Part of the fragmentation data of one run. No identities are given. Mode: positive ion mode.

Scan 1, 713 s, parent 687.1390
intense (>30%): 687.1400 | faint (<10%): 87.0456 117.0935 186.1259 226.9517 371.2445 380.2469 389.2564 438.2895 438.7896 447.2936 467.3136 467.8118 496.3375 563.3824 621.4180 679.4602 685.4391

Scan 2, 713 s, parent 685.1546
intense (>30%): 87.0464 117.0923 175.1343 226.9528 371.2455 389.2565 409.2704 409.7679 438.2934 438.7915 447.2916 496.3389 505.3372 525.3577 563.3794 621.4170 679.4573 683.4495

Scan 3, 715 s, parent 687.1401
intense (>30%): 687.1413 | faint (<10%): 117.0913 226.9541 313.2015 351.2315 389.2483 409.2715 409.7742 438.2888 447.2976 467.3103 496.3369 505.3429 525.3489 563.3752 621.4166 679.4578 685.4459

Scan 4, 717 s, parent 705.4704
intense (>30%): 226.9533 705.4689 | moderate (10-30%): 87.0444 158.9661 362.9307 686.8089 687.1478 | faint (<10%): 90.9783 117.0927 200.9531 203.1303 227.9611 261.1726 294.9400 298.9731 669.4363 687.4713 690.1321

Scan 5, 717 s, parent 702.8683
intense (>30%): 226.9535 | moderate (10-30%): 87.0449 90.9784 158.9651 362.9263 | faint (<10%): 145.0853 200.1238 203.1292 294.9397 298.9758 359.1990 430.9165 475.2920 669.4262 670.4247 699.4570 699.9540 700.4716

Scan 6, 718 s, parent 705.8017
intense (>30%): 226.9530 705.8040 | moderate (10-30%): 87.0460 158.9648 | faint (<10%): 90.9774 200.1251 203.1295 229.1443 294.9429 341.1976 430.9146 626.9180 686.1193 686.8012 687.1423 687.4740 687.8173 690.4736

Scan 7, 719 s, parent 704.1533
intense (>30%): 226.9532 | moderate (10-30%): 87.0447 158.9657 362.9310 | faint (<10%): 90.9758 200.1245 203.1301 233.1790 261.1746 294.9388 341.1950 430.9181 686.8021 687.1639 690.1382 690.4669 690.7983 701.4626

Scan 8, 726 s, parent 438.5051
intense (>30%): 438.5053 | faint (<10%): 175.0381 421.2051

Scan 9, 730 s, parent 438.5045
intense (>30%): 438.5050 | faint (<10%): 184.8891

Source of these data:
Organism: Mus musculus
Acquired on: maXis
Study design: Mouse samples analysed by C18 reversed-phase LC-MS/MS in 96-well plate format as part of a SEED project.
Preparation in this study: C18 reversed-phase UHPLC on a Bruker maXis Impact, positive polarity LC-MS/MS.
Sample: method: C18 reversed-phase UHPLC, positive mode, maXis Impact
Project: SEED - select analysis files
Keywords: SEED
Accession: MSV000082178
